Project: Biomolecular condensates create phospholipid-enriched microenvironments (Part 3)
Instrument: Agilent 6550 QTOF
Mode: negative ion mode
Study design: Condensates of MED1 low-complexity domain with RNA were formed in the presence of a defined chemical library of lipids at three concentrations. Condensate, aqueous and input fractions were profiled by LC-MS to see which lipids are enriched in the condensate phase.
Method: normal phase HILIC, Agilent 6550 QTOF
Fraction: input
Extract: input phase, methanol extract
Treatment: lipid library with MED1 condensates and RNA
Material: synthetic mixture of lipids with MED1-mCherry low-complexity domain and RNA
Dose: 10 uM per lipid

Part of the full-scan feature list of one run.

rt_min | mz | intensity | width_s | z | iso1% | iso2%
9.28 | 235.923 | 1.1e4 | 51 | - | - | -
9.28 | 241.071 | 9.5e3 | 20 | - | - | -
9.28 | 61.018 | 8.7e3 | 50 | - | - | -
9.28 | 415.021 | 7.2e3 | 7 | - | - | -
9.28 | 281.249 | 7.1e3 | 9 | - | - | -
9.28 | 509.018 | 7.0e3 | 6 | - | - | -
9.28 | 445.063 | 6.3e3 | 10 | - | - | -
9.30 | 373.011 | 1.6e4 | 73 | - | - | -
9.30 | 452.008 | 1.6e4 | 21 | - | - | -
9.30 | 290.004 | 1.5e4 | 22 | - | - | -
9.30 | 202.947 | 9.7e3 | 27 | - | - | -
9.30 | 447.019 | 9.5e3 | 52 | - | - | -
9.30 | 598.948 | 8.7e3 | 6 | - | - | -
9.30 | 324.919 | 8.7e3 | 30 | - | - | -
9.30 | 187.998 | 8.3e3 | 16 | - | - | -
9.30 | 284.014 | 8.0e3 | 17 | - | - | -
9.30 | 457.228 | 7.9e3 | 5 | - | - | -
9.30 | 301.014 | 7.9e3 | 11 | - | - | -
9.30 | 283.008 | 7.8e3 | 10 | - | - | -
9.30 | 513.017 | 7.4e3 | 8 | - | - | -
9.30 | 127.002 | 7.1e3 | 5 | - | - | -
9.30 | 279.011 | 7.0e3 | 9 | - | - | -
9.30 | 479.013 | 6.4e3 | 6 | - | - | -
9.30 | 384.016 | 5.9e3 | 11 | - | - | -
9.31 | 313.064 | 3.0e4 | 15 | - | - | -
9.31 | 247.057 | 2.7e4 | 13 | - | - | -
9.31 | 248.080 | 2.6e4 | 32 | - | - | -
9.31 | 275.051 | 2.1e4 | 27 | - | - | -
9.31 | 156.004 | 2.1e4 | 77 | - | - | -
9.31 | 325.184 | 1.9e4 | 60 | - | - | -
9.31 | 311.169 | 1.8e4 | 54 | - | - | -
9.31 | 269.004 | 1.1e4 | 19 | - | - | -
9.31 | 620.928 | 1.0e4 | 8 | - | - | -
9.31 | 335.901 | 9.9e3 | 7 | - | - | -
9.31 | 474.842 | 9.8e3 | 6 | - | - | -
9.31 | 337.026 | 8.8e3 | 8 | - | - | -
9.31 | 381.014 | 7.9e3 | 7 | - | - | -
9.31 | 272.018 | 7.0e3 | 8 | - | - | -
9.31 | 394.009 | 6.8e3 | 4 | - | - | -
9.33 | 350.915 | 2.7e4 | 15 | - | - | -
9.33 | 418.030 | 2.6e4 | 91 | - | - | -
9.33 | 229.072 | 2.5e4 | 7 | - | - | -
9.33 | 104.035 | 2.1e4 | 8 | - | - | -
9.33 | 272.884 | 1.9e4 | 30 | - | - | -
9.33 | 333.032 | 1.9e4 | 11 | - | - | -
9.33 | 352.048 | 1.9e4 | 24 | - | - | -
9.33 | 323.524 | 1.9e4 | 35 | - | - | -
9.33 | 258.921 | 1.8e4 | 11 | - | - | -
9.33 | 346.012 | 1.7e4 | 5 | - | - | -
9.33 | 324.025 | 1.6e4 | 54 | - | - | -
9.33 | 338.011 | 1.4e4 | 26 | - | - | -
9.33 | 419.029 | 1.2e4 | 6 | - | - | -
9.33 | 314.927 | 1.1e4 | 51 | - | - | -
9.33 | 260.089 | 1.0e4 | 9 | - | - | -
9.33 | 412.826 | 9.9e3 | 4 | - | - | -
9.33 | 396.866 | 9.7e3 | 6 | - | - | -
9.33 | 453.008 | 8.9e3 | 19 | - | - | -
9.33 | 34.968 | 8.5e3 | 11 | - | - | -
9.33 | 709.076 | 8.4e3 | 6 | - | - | -
9.33 | 201.051 | 7.1e3 | 5 | - | - | -
9.33 | 366.021 | 6.7e3 | 9 | - | - | -
9.35 | 312.900 | 3.5e4 | 71 | - | - | -
9.35 | 186.975 | 3.4e4 | 129 | - | - | -
9.35 | 293.176 | 3.0e4 | 114 | - | - | -
9.35 | 345.039 | 2.5e4 | 7 | - | - | -
9.35 | 247.941 | 2.4e4 | 68 | - | - | -
9.35 | 306.962 | 2.2e4 | 73 | - | - | -
9.35 | 247.093 | 2.1e4 | 14 | - | - | -
9.35 | 430.835 | 2.0e4 | 8 | - | - | -
9.35 | 116.035 | 1.8e4 | 12 | - | - | -
9.35 | 468.019 | 1.8e4 | 28 | - | - | -
9.35 | 208.934 | 1.7e4 | 7 | - | - | -
9.35 | 352.858 | 1.4e4 | 9 | - | - | -
9.35 | 306.908 | 1.2e4 | 51 | - | - | -
9.35 | 339.199 | 1.2e4 | 50 | - | - | -
9.35 | 278.007 | 1.1e4 | 12 | - | - | -
9.35 | 332.025 | 1.1e4 | 6 | - | - | -
9.35 | 858.312 | 9.5e3 | 4 | - | - | -
9.35 | 431.087 | 9.2e3 | 8 | - | - | -
9.35 | 215.067 | 9.2e3 | 5 | - | - | -
9.35 | 181.026 | 8.7e3 | 29 | - | - | -
9.35 | 210.932 | 8.4e3 | 5 | - | - | -
9.35 | 266.023 | 8.1e3 | 7 | - | - | -
9.35 | 247.170 | 7.9e3 | 12 | - | - | -
9.35 | 295.889 | 7.3e3 | 6 | - | - | -
9.35 | 470.021 | 7.2e3 | 10 | - | - | -
9.35 | 224.022 | 7.1e3 | 9 | - | - | -
9.35 | 466.020 | 6.7e3 | 5 | - | - | -
9.36 | 606.271 | 2.4e4 | 6 | - | - | -
9.36 | 353.212 | 1.9e4 | 16 | - | - | -
9.36 | 856.313 | 1.8e4 | 6 | - | - | -
9.36 | 260.957 | 1.4e4 | 51 | - | - | -
9.36 | 334.017 | 1.3e4 | 48 | - | - | -
9.36 | 172.074 | 9.0e3 | 5 | - | - | -
9.38 | 428.653 | 2.3e4 | 7 | - | - | -
9.38 | 742.236 | 1.6e4 | 5 | - | - | -
9.38 | 131.945 | 1.6e4 | 71 | - | - | -
9.39 | 399.694 | 2.6e4 | 7 | - | - | -
9.44 | 365.063 | 3.7e4 | 11 | - | - | -
9.44 | 406.702 | 2.8e4 | 4 | - | - | -
